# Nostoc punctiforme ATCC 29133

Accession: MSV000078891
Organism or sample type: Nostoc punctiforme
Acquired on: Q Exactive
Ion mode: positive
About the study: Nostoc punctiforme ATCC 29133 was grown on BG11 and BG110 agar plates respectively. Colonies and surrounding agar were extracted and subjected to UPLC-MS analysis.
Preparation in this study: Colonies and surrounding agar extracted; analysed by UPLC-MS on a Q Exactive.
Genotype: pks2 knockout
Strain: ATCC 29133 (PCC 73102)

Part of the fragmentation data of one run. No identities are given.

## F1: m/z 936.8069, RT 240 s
BIG PEAKS, 30-100%: [145.050 / 253.071 / 271.081 / 307.103]
MID-SIZE PEAKS, 10-30%: [163.060 / 229.071 / 241.071 / 289.092 / 308.107 / 385.113 / 433.135 / 451.147]
SMALL PEAKS, 0-10%: [254.074 / 415.123]

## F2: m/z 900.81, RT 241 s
BIG PEAKS, 30-100%: [145.050 / 325.113]
MID-SIZE PEAKS, 10-30%: [127.039 / 163.060 / 180.087 / 289.092 / 326.117]
SMALL PEAKS, 0-10%: [146.053 / 271.082 / 327.118 / 342.140 / 487.166]

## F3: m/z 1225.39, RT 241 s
BIG PEAKS, 30-100%: [253.071 / 271.082 / 307.102]
MID-SIZE PEAKS, 10-30%: [241.071 / 289.092 / 433.136 / 451.145]
SMALL PEAKS, 0-10%: [229.071 / 254.075 / 308.107 / 385.115 / 394.711 / 878.094 / 1097.905]

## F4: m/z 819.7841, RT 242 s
BIG PEAKS, 30-100%: [145.050 / 325.113]
MID-SIZE PEAKS, 10-30%: [127.039 / 163.060 / 180.087 / 289.092]
SMALL PEAKS, 0-10%: [146.053 / 277.714 / 325.151 / 326.115 / 342.140 / 381.706 / 487.167 / 625.440]

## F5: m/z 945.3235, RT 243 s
BIG PEAKS, 30-100%: [145.050 / 253.071 / 271.081 / 289.091 / 307.103]
MID-SIZE PEAKS, 10-30%: [163.060 / 241.070 / 308.108]
SMALL PEAKS, 0-10%: [193.049 / 254.074 / 332.142 / 385.110 / 433.136 / 486.958]

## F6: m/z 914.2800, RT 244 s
BIG PEAKS, 30-100%: [914.281]
SMALL PEAKS, 0-10%: [127.039 / 145.050 / 163.061 / 325.114 / 681.893 / 755.040]

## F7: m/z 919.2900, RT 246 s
BIG PEAKS, 30-100%: [127.039 / 145.050 / 253.071 / 271.081 / 307.103]
MID-SIZE PEAKS, 10-30%: [241.070 / 289.092]
SMALL PEAKS, 0-10%: [163.060 / 229.071 / 254.075 / 308.107 / 385.114 / 415.122 / 521.818]

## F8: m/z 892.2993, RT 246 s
BIG PEAKS, 30-100%: [145.050 / 325.113]
MID-SIZE PEAKS, 10-30%: [127.039 / 163.060 / 289.091 / 326.117]
SMALL PEAKS, 0-10%: [146.053 / 251.877 / 268.104 / 271.080 / 300.257 / 321.704 / 346.181 / 487.168]

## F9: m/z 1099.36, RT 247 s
BIG PEAKS, 30-100%: [253.071 / 307.103 / 323.098]
MID-SIZE PEAKS, 10-30%: [163.060 / 268.105 / 271.081 / 289.091 / 433.130 / 497.022]
SMALL PEAKS, 0-10%: [156.828 / 367.149 / 415.123 / 456.031]

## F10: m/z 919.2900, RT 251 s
BIG PEAKS, 30-100%: [127.039 / 145.050 / 253.071 / 289.090 / 307.102]
MID-SIZE PEAKS, 10-30%: [163.061 / 241.071 / 271.080]
SMALL PEAKS, 0-10%: [229.070 / 385.112 / 386.887 / 402.147]

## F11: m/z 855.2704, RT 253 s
BIG PEAKS, 30-100%: [127.039 / 145.050 / 253.070 / 307.103]
MID-SIZE PEAKS, 10-30%: [163.060 / 179.056 / 241.071 / 271.082 / 289.091 / 515.298]
SMALL PEAKS, 0-10%: [133.050 / 146.054 / 380.012 / 527.498]

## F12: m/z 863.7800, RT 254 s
BIG PEAKS, 30-100%: [127.039 / 145.050 / 253.071 / 307.102]
MID-SIZE PEAKS, 10-30%: [163.061 / 241.071 / 271.082 / 289.093 / 730.470 / 755.218]
SMALL PEAKS, 0-10%: [133.049 / 179.055 / 404.798 / 506.076]

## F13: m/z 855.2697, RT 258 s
BIG PEAKS, 30-100%: [127.039 / 145.050 / 253.070 / 307.103]
MID-SIZE PEAKS, 10-30%: [133.049 / 179.056 / 241.072 / 271.080 / 308.104]
SMALL PEAKS, 0-10%: [163.060 / 283.231 / 289.091 / 421.043 / 425.344]

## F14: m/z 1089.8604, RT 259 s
BIG PEAKS, 30-100%: [253.071 / 271.081 / 307.102]
MID-SIZE PEAKS, 10-30%: [241.070 / 289.091 / 433.135 / 451.146]
SMALL PEAKS, 0-10%: [163.060 / 308.106 / 385.111 / 397.112 / 469.159 / 974.364 / 978.122]

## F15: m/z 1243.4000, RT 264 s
BIG PEAKS, 30-100%: [253.071 / 307.102]
MID-SIZE PEAKS, 10-30%: [241.071 / 271.081 / 289.092]
SMALL PEAKS, 0-10%: [308.106 / 360.760 / 415.124 / 433.134 / 451.143 / 459.120]

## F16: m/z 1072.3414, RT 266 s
BIG PEAKS, 30-100%: [253.071 / 271.081 / 307.102]
MID-SIZE PEAKS, 10-30%: [163.060 / 229.070 / 241.071 / 289.091 / 385.113 / 433.135 / 451.146]
SMALL PEAKS, 0-10%: [254.075 / 308.106 / 397.115 / 415.123]

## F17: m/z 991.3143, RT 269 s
BIG PEAKS, 30-100%: [145.050 / 253.071 / 271.081 / 289.092 / 307.102]
MID-SIZE PEAKS, 10-30%: [163.060 / 241.071 / 385.111 / 433.132 / 451.145 / 938.266]
SMALL PEAKS, 0-10%: [229.071 / 663.773 / 713.697]

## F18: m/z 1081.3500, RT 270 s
BIG PEAKS, 30-100%: [253.071 / 307.102]
MID-SIZE PEAKS, 10-30%: [163.060 / 229.071 / 241.071 / 271.081 / 289.092 / 308.105 / 385.112 / 433.133 / 451.146]
SMALL PEAKS, 0-10%: [397.113 / 415.123 / 613.199]

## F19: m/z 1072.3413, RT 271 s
BIG PEAKS, 30-100%: [253.070 / 271.082 / 307.103]
MID-SIZE PEAKS, 10-30%: [241.070 / 289.092]
SMALL PEAKS, 0-10%: [163.060 / 229.071 / 308.106 / 385.115 / 415.122 / 451.145 / 798.903 / 873.201 / 1010.598]

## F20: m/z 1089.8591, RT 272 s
BIG PEAKS, 30-100%: [253.071 / 307.102]
MID-SIZE PEAKS, 10-30%: [241.070 / 271.082 / 289.091 / 308.107 / 451.144]
SMALL PEAKS, 0-10%: [163.060 / 229.071 / 254.075 / 397.114 / 433.131 / 491.025 / 538.957]

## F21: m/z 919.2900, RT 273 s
BIG PEAKS, 30-100%: [127.039 / 145.049 / 253.071 / 271.081 / 307.102]
MID-SIZE PEAKS, 10-30%: [163.059 / 241.070 / 289.092 / 415.125]
SMALL PEAKS, 0-10%: [229.071 / 385.111 / 497.706 / 580.917 / 759.244]

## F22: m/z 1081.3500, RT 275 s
BIG PEAKS, 30-100%: [253.070 / 307.102]
MID-SIZE PEAKS, 10-30%: [163.060 / 241.071 / 271.081 / 289.091]
SMALL PEAKS, 0-10%: [229.072 / 308.106 / 385.111 / 433.133 / 451.143 / 469.153 / 474.874 / 533.939]

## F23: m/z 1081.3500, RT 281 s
BIG PEAKS, 30-100%: [253.072 / 307.102]
MID-SIZE PEAKS, 10-30%: [241.071 / 271.081 / 289.092 / 613.194]
SMALL PEAKS, 0-10%: [163.061 / 173.044 / 261.964 / 264.216 / 292.132 / 308.105 / 928.051]

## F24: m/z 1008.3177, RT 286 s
BIG PEAKS, 30-100%: [145.050 / 253.071 / 307.102]
MID-SIZE PEAKS, 10-30%: [163.060 / 241.070 / 271.081 / 289.091]
SMALL PEAKS, 0-10%: [385.111 / 409.747 / 415.127 / 485.129 / 625.210 / 737.761 / 802.386]

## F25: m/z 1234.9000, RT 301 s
BIG PEAKS, 30-100%: [253.071 / 307.102]
MID-SIZE PEAKS, 10-30%: [241.071 / 271.081 / 289.092 / 308.106 / 385.113 / 415.124 / 433.134 / 451.145]
SMALL PEAKS, 0-10%: [229.070 / 397.113 / 469.156 / 613.198]

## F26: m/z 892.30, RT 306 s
BIG PEAKS, 30-100%: [127.039 / 145.050 / 325.113]
MID-SIZE PEAKS, 10-30%: [163.060 / 326.117 / 687.233]
SMALL PEAKS, 0-10%: [146.053 / 271.082 / 289.091 / 356.788 / 458.532 / 688.233 / 689.230 / 842.812]

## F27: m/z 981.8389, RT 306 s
BIG PEAKS, 30-100%: [145.050 / 325.113]
MID-SIZE PEAKS, 10-30%: [163.060 / 289.092 / 326.117]
SMALL PEAKS, 0-10%: [146.053 / 180.087 / 271.082 / 342.140 / 487.165]

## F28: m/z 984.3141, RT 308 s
BIG PEAKS, 30-100%: [145.050 / 325.112 / 833.244]
MID-SIZE PEAKS, 10-30%: [163.060 / 185.042 / 347.095 / 671.199 / 834.245]
SMALL PEAKS, 0-10%: [200.199 / 289.090 / 326.117 / 349.073 / 654.467 / 753.535]

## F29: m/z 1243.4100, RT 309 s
BIG PEAKS, 30-100%: [253.071 / 271.081 / 307.103]
MID-SIZE PEAKS, 10-30%: [241.072 / 289.092 / 308.106 / 451.145]
SMALL PEAKS, 0-10%: [229.071 / 254.074 / 385.115 / 433.134 / 577.186 / 613.199 / 947.051]

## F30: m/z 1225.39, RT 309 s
BIG PEAKS, 30-100%: [253.071 / 307.102]
MID-SIZE PEAKS, 10-30%: [241.071 / 271.081 / 289.092 / 308.104 / 385.114 / 415.122 / 433.135]
SMALL PEAKS, 0-10%: [229.071 / 254.073 / 397.115 / 451.145 / 987.700]

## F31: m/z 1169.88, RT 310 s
BIG PEAKS, 30-100%: [253.070 / 307.102]
MID-SIZE PEAKS, 10-30%: [179.055 / 241.071 / 271.081 / 289.092 / 415.123 / 433.134]
SMALL PEAKS, 0-10%: [163.060 / 229.071 / 308.107 / 385.114 / 451.147 / 1121.958]

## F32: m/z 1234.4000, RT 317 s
BIG PEAKS, 30-100%: [253.070 / 271.081 / 307.103]
MID-SIZE PEAKS, 10-30%: [241.071 / 289.091 / 308.104 / 451.146 / 613.196]
SMALL PEAKS, 0-10%: [229.071 / 309.108 / 415.124 / 433.135 / 469.155 / 653.196]

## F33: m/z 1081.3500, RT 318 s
BIG PEAKS, 30-100%: [253.071 / 307.102]
MID-SIZE PEAKS, 10-30%: [163.060 / 241.071 / 271.081 / 289.092 / 308.105 / 385.114 / 415.124 / 451.147]
SMALL PEAKS, 0-10%: [229.071 / 254.074 / 397.113 / 433.134]

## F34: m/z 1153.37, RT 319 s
BIG PEAKS, 30-100%: [253.070 / 271.081 / 289.092 / 307.103]
MID-SIZE PEAKS, 10-30%: [229.070 / 241.071 / 308.107 / 325.112 / 385.113 / 397.114 / 451.143]
SMALL PEAKS, 0-10%: [163.060 / 433.135 / 884.270]

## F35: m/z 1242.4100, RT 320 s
BIG PEAKS, 30-100%: [253.070 / 307.102]
MID-SIZE PEAKS, 10-30%: [241.071 / 271.081 / 289.092 / 308.106 / 415.125 / 451.146]
SMALL PEAKS, 0-10%: [229.071 / 385.113 / 397.114 / 433.135 / 469.155 / 613.197]

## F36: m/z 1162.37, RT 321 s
BIG PEAKS, 30-100%: [253.071 / 271.080 / 307.103]
MID-SIZE PEAKS, 10-30%: [241.070 / 254.074 / 289.091 / 308.106 / 433.136]
SMALL PEAKS, 0-10%: [163.059 / 229.071 / 385.111 / 415.125 / 451.147 / 657.746]

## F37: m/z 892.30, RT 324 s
BIG PEAKS, 30-100%: [127.039 / 145.050 / 325.112]
MID-SIZE PEAKS, 10-30%: [163.060]
SMALL PEAKS, 0-10%: [133.866 / 215.254 / 300.205 / 489.809 / 670.411 / 754.702]

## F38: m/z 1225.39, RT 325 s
BIG PEAKS, 30-100%: [253.071 / 307.103]
MID-SIZE PEAKS, 10-30%: [241.071 / 271.082 / 289.092 / 308.105 / 385.113 / 415.124 / 433.134]
SMALL PEAKS, 0-10%: [229.071 / 254.073 / 397.112 / 451.146 / 469.154]

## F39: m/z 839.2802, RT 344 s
BIG PEAKS, 30-100%: [682.221]
MID-SIZE PEAKS, 10-30%: [343.920 / 617.248 / 670.906 / 681.224 / 683.231 / 810.161]
SMALL PEAKS, 0-10%: [127.040 / 187.833]

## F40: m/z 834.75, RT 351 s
BIG PEAKS, 30-100%: [127.039 / 163.060 / 204.087 / 481.189]
MID-SIZE PEAKS, 10-30%: [138.055 / 145.049 / 159.066 / 168.066 / 366.139]
SMALL PEAKS, 0-10%: [186.076 / 238.094 / 331.046 / 528.198 / 534.130]

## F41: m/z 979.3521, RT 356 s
BIG PEAKS, 30-100%: [501.170]
MID-SIZE PEAKS, 10-30%: [127.039 / 159.066 / 502.173]
SMALL PEAKS, 0-10%: [92.041 / 97.029 / 111.045 / 204.089]

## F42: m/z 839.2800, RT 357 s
BIG PEAKS, 30-100%: [398.203 / 399.207]
MID-SIZE PEAKS, 10-30%: [92.048 / 681.220]
SMALL PEAKS, 0-10%: [127.039 / 406.175 / 423.199 / 682.224 / 709.957 / 755.161]

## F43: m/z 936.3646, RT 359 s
BIG PEAKS, 30-100%: [138.055 / 168.066 / 186.076 / 204.087 / 276.109]
MID-SIZE PEAKS, 10-30%: [162.076 / 479.189 / 809.786 / 893.373 / 918.383 / 924.427]
SMALL PEAKS, 0-10%: [144.130 / 205.089 / 277.113]

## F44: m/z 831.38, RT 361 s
BIG PEAKS, 30-100%: [831.384]
MID-SIZE PEAKS, 10-30%: [628.302 / 813.362]
SMALL PEAKS, 0-10%: [127.040 / 129.103 / 159.065 / 171.158 / 316.200]

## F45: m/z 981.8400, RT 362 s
BIG PEAKS, 30-100%: [145.050 / 325.113]
MID-SIZE PEAKS, 10-30%: [163.060 / 289.092 / 326.117]
SMALL PEAKS, 0-10%: [138.055 / 159.066 / 192.856 / 204.086 / 281.827]

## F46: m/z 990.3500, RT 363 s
BIG PEAKS, 30-100%: [145.050 / 325.113 / 883.427 / 947.422]
SMALL PEAKS, 0-10%: [200.962 / 204.086 / 399.233 / 420.979 / 496.250 / 729.331 / 788.065]

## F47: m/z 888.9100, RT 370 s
BIG PEAKS, 30-100%: [398.203]
MID-SIZE PEAKS, 10-30%: [301.151 / 399.209 / 623.280]
SMALL PEAKS, 0-10%: [129.102 / 138.055 / 403.781 / 467.192 / 484.216 / 604.244 / 653.327 / 844.413 / 860.388 / 871.369]

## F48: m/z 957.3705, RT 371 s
BIG PEAKS, 30-100%: [168.066 / 186.076 / 204.087]
MID-SIZE PEAKS, 10-30%: [126.055 / 138.055 / 276.108]
SMALL PEAKS, 0-10%: [92.049 / 144.066 / 145.049 / 205.090 / 222.098 / 377.817 / 591.499]

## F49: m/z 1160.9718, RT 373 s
BIG PEAKS, 30-100%: [163.060 / 204.087 / 821.427]
MID-SIZE PEAKS, 10-30%: [168.066 / 366.140 / 369.213 / 387.225 / 486.291 / 618.350 / 822.426]
SMALL PEAKS, 0-10%: [201.124 / 823.432 / 868.120 / 1007.632]

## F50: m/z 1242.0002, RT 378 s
BIG PEAKS, 30-100%: [204.087 / 366.140 / 486.292 / 618.348 / 821.428 / 822.431]
MID-SIZE PEAKS, 10-30%: [325.113 / 369.214 / 435.210 / 619.350]
SMALL PEAKS, 0-10%: [186.076 / 387.224 / 468.281 / 601.321]

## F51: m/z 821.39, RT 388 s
BIG PEAKS, 30-100%: [398.203]
MID-SIZE PEAKS, 10-30%: [129.102 / 399.206]
SMALL PEAKS, 0-10%: [227.102 / 289.149 / 301.151 / 323.172 / 402.198 / 406.173 / 574.295 / 734.020 / 758.353 / 785.390 / 804.361]

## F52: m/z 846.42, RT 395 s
BIG PEAKS, 30-100%: [478.178 / 846.424]
MID-SIZE PEAKS, 10-30%: [213.160 / 270.182 / 327.203 / 341.219 / 341.255 / 369.251 / 407.141 / 412.292 / 440.287 / 479.180 / 634.268 / 829.413]

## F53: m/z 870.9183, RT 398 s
BIG PEAKS, 30-100%: [166.053 / 532.243 / 596.243 / 596.343]
MID-SIZE PEAKS, 10-30%: [245.096 / 314.117 / 413.186 / 431.198 / 597.242 / 597.341]
SMALL PEAKS, 0-10%: [533.246 / 819.824 / 834.371 / 860.380]

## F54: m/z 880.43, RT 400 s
BIG PEAKS, 30-100%: [369.215 / 486.292 / 494.210 / 835.371 / 880.419]
MID-SIZE PEAKS, 10-30%: [129.103 / 201.124 / 270.144 / 288.156 / 387.226 / 514.179 / 836.382 / 837.355 / 862.369]

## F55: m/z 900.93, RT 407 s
BIG PEAKS, 30-100%: [129.102 / 133.061 / 173.093 / 228.138 / 230.113 / 240.135 / 254.115 / 325.149 / 689.924 / 696.354 / 750.066 / 826.106 / 857.432 / 879.406]

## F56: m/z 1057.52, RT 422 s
BIG PEAKS, 30-100%: [358.172 / 429.209 / 700.353 / 1057.521]
MID-SIZE PEAKS, 10-30%: [327.131 / 498.219 / 587.271 / 611.303 / 672.352 / 1014.477]
SMALL PEAKS, 0-10%: [430.212 / 566.256 / 682.343 / 701.356]

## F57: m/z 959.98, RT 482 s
BIG PEAKS, 30-100%: [227.102 / 243.133 / 415.220 / 585.324 / 599.339 / 698.414 / 699.418 / 915.512]
MID-SIZE PEAKS, 10-30%: [169.134 / 183.150 / 201.124 / 215.139 / 226.119 / 302.136]

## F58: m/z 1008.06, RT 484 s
BIG PEAKS, 30-100%: [169.134 / 197.129 / 844.419 / 964.492 / 1006.502]
MID-SIZE PEAKS, 10-30%: [183.150 / 201.124 / 215.139 / 227.103 / 312.191 / 799.382 / 808.394 / 965.483 / 990.474]

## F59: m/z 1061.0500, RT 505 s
BIG PEAKS, 30-100%: [169.134 / 581.333 / 599.341 / 631.219 / 670.379 / 694.419 / 712.426 / 751.438 / 769.449 / 783.464 / 784.468 / 882.531 / 883.532 / 914.374]

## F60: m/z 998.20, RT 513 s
BIG PEAKS, 30-100%: [169.134 / 197.129 / 326.171]
MID-SIZE PEAKS, 10-30%: [155.082 / 201.124 / 215.139 / 229.119 / 245.077 / 266.151 / 284.161 / 337.188 / 922.472 / 966.481 / 967.481]

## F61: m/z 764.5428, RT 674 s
BIG PEAKS, 30-100%: [86.097 / 575.504 / 576.506]
MID-SIZE PEAKS, 10-30%: [69.046 / 70.066 / 72.082 / 89.060 / 95.086 / 120.081 / 133.086 / 184.074 / 256.299 / 383.310]
SMALL PEAKS, 0-10%: [92.049]

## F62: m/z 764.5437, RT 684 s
BIG PEAKS, 30-100%: [575.504 / 576.508]
MID-SIZE PEAKS, 10-30%: [86.097 / 89.060 / 120.081 / 133.086 / 184.073 / 256.300 / 383.309]
SMALL PEAKS, 0-10%: [70.066 / 72.082 / 81.071 / 95.086 / 257.304]

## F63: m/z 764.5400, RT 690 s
BIG PEAKS, 30-100%: [184.073 / 575.504 / 576.508]
MID-SIZE PEAKS, 10-30%: [86.097 / 89.060 / 133.087 / 256.300 / 383.310]
SMALL PEAKS, 0-10%: [72.082 / 92.048 / 109.102 / 120.081 / 237.222 / 311.257]

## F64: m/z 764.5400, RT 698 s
BIG PEAKS, 30-100%: [575.504 / 576.508]
MID-SIZE PEAKS, 10-30%: [81.071 / 86.097 / 89.060 / 133.086 / 184.074 / 256.300 / 383.310]
SMALL PEAKS, 0-10%: [69.046 / 72.082 / 83.086 / 135.117 / 237.221]

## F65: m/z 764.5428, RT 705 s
BIG PEAKS, 30-100%: [575.504 / 576.507]
MID-SIZE PEAKS, 10-30%: [86.097 / 89.060 / 133.086 / 184.074 / 256.300 / 295.239 / 383.307]
SMALL PEAKS, 0-10%: [69.046 / 72.081 / 95.086 / 265.253 / 311.257]

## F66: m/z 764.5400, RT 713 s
BIG PEAKS, 30-100%: [184.074 / 575.504 / 576.507]
MID-SIZE PEAKS, 10-30%: [86.097 / 89.060 / 133.086 / 256.300 / 383.307]
SMALL PEAKS, 0-10%: [69.046 / 81.070 / 95.086 / 97.102 / 237.222 / 311.259]

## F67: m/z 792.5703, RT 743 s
BIG PEAKS, 30-100%: [69.034 / 86.097 / 89.060 / 133.086 / 155.070 / 184.074 / 256.300 / 270.315 / 284.331 / 603.536 / 604.541]
MID-SIZE PEAKS, 10-30%: [59.050 / 113.060 / 242.284]

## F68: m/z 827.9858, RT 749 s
BIG PEAKS, 30-100%: [212.165 / 338.208 / 356.218 / 455.287 / 568.370]
MID-SIZE PEAKS, 10-30%: [184.170 / 216.134 / 228.098 / 244.129 / 357.218 / 427.291 / 456.290 / 460.241 / 573.324]

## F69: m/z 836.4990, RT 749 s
BIG PEAKS, 30-100%: [212.165 / 338.207 / 356.218 / 455.286 / 568.371]
MID-SIZE PEAKS, 10-30%: [184.074 / 216.134 / 284.331 / 357.218 / 427.292 / 456.290 / 460.241 / 573.329 / 830.462]

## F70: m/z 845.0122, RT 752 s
BIG PEAKS, 30-100%: [338.208 / 356.219 / 455.286 / 568.370]
MID-SIZE PEAKS, 10-30%: [184.073 / 212.164 / 216.134 / 357.216 / 427.292 / 442.228 / 456.290 / 460.240 / 573.320 / 830.463]

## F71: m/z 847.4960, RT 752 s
BIG PEAKS, 30-100%: [184.074 / 212.165 / 311.258 / 313.273 / 338.208 / 356.219 / 455.287 / 482.221]
MID-SIZE PEAKS, 10-30%: [244.129 / 284.331 / 357.218 / 456.291 / 568.371 / 790.415]

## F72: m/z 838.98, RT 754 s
BIG PEAKS, 30-100%: [184.074 / 212.165 / 284.331 / 338.208 / 339.289 / 356.218 / 357.218 / 455.288 / 456.289]
MID-SIZE PEAKS, 10-30%: [184.170 / 256.300 / 339.211 / 383.310 / 427.290]

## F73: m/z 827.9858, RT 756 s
BIG PEAKS, 30-100%: [212.165 / 338.207 / 356.218 / 455.287]
MID-SIZE PEAKS, 10-30%: [216.134 / 244.129 / 339.209 / 357.218 / 427.292 / 442.229 / 456.290 / 460.240 / 568.371 / 573.325]

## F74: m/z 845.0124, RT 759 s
BIG PEAKS, 30-100%: [212.165 / 338.208 / 356.218 / 455.287 / 568.372]
MID-SIZE PEAKS, 10-30%: [184.073 / 357.217 / 427.292 / 456.290 / 460.240 / 569.378 / 573.326 / 830.461 / 831.464]

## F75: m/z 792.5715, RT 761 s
BIG PEAKS, 30-100%: [69.034 / 89.060 / 133.086 / 155.070 / 184.073 / 256.300 / 270.316 / 284.331 / 603.535 / 604.537]
MID-SIZE PEAKS, 10-30%: [86.097 / 242.285 / 285.335 / 375.292]

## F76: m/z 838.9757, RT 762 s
BIG PEAKS, 30-100%: [256.300 / 284.331 / 356.218 / 455.286]
MID-SIZE PEAKS, 10-30%: [184.073 / 212.165 / 257.304 / 285.335 / 338.207 / 339.290 / 357.218 / 383.310 / 456.291]
SMALL PEAKS, 0-10%: [339.211]

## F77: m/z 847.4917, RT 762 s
BIG PEAKS, 30-100%: [184.073 / 212.165 / 311.258 / 313.273 / 338.207 / 356.217 / 357.218 / 455.287 / 456.291 / 482.225]
MID-SIZE PEAKS, 10-30%: [244.130 / 284.331 / 427.293 / 790.418]

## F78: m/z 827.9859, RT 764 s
BIG PEAKS, 30-100%: [212.165 / 338.208 / 356.218 / 455.287 / 568.372]
MID-SIZE PEAKS, 10-30%: [184.074 / 216.135 / 244.130 / 357.219 / 427.291 / 442.229 / 456.290 / 460.240 / 573.325]

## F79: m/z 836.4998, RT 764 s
BIG PEAKS, 30-100%: [338.207 / 356.218 / 455.286 / 456.288 / 568.371]
MID-SIZE PEAKS, 10-30%: [184.074 / 212.165 / 216.134 / 284.331 / 357.218 / 427.291 / 460.243 / 573.323 / 830.458]

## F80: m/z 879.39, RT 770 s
BIG PEAKS, 30-100%: [155.070 / 184.074 / 383.309 / 533.285]
MID-SIZE PEAKS, 10-30%: [133.086 / 195.003 / 284.331 / 311.257 / 313.273 / 339.290 / 397.326]
SMALL PEAKS, 0-10%: [312.262 / 384.311 / 534.294]

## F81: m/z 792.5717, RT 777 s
BIG PEAKS, 30-100%: [69.034 / 89.060 / 133.086 / 184.074 / 270.316 / 284.332 / 603.536 / 604.535]
MID-SIZE PEAKS, 10-30%: [59.050 / 155.070 / 242.285 / 256.300 / 339.290 / 383.308]

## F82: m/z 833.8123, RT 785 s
BIG PEAKS, 30-100%: [284.331]
MID-SIZE PEAKS, 10-30%: [184.074 / 285.334]
SMALL PEAKS, 0-10%: [69.046 / 89.060 / 92.041 / 133.086 / 172.206 / 313.273]

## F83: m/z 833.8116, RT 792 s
BIG PEAKS, 30-100%: [284.331]
MID-SIZE PEAKS, 10-30%: [184.073 / 285.335]
SMALL PEAKS, 0-10%: [86.097 / 89.060 / 133.086 / 172.206 / 270.314 / 313.274 / 383.309]

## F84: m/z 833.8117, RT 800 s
BIG PEAKS, 30-100%: [284.331]
MID-SIZE PEAKS, 10-30%: [184.074 / 285.335]
SMALL PEAKS, 0-10%: [89.060 / 133.086 / 172.206 / 383.310]

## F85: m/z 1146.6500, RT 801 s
BIG PEAKS, 30-100%: [1146.649]
MID-SIZE PEAKS, 10-30%: [383.310]
SMALL PEAKS, 0-10%: [86.097 / 117.062 / 184.073 / 195.003 / 225.040 / 384.309 / 535.203 / 557.174 / 590.159 / 927.092 / 965.654 / 1044.836]

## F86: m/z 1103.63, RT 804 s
BIG PEAKS, 30-100%: [1103.623]
MID-SIZE PEAKS, 10-30%: [86.097 / 195.003]
SMALL PEAKS, 0-10%: [165.825 / 184.074 / 206.121 / 243.098]

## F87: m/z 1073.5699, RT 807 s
BIG PEAKS, 30-100%: [1073.569]
MID-SIZE PEAKS, 10-30%: [86.097]
SMALL PEAKS, 0-10%: [110.072 / 120.961 / 184.074 / 301.048 / 383.308 / 409.495 / 415.084 / 964.791]

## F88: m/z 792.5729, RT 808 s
BIG PEAKS, 30-100%: [69.034 / 89.061 / 155.070 / 184.074 / 284.331 / 603.534 / 604.539]
MID-SIZE PEAKS, 10-30%: [59.050 / 69.046 / 92.041 / 133.086 / 285.335 / 339.290 / 383.310]

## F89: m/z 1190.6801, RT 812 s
BIG PEAKS, 30-100%: [1190.678]
SMALL PEAKS, 0-10%: [86.017 / 86.097 / 184.072 / 218.195 / 383.309 / 432.342 / 507.815 / 508.065 / 527.237]

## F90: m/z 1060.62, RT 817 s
BIG PEAKS, 30-100%: [1060.612]
SMALL PEAKS, 0-10%: [86.097 / 92.920 / 105.913 / 184.074 / 195.004 / 233.831 / 313.966 / 383.309 / 499.156 / 526.838 / 700.169 / 925.517 / 1032.614]

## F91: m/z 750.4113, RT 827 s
BIG PEAKS, 30-100%: [750.412]
SMALL PEAKS, 0-10%: [184.074 / 284.331 / 383.309 / 577.519 / 578.523 / 580.539]
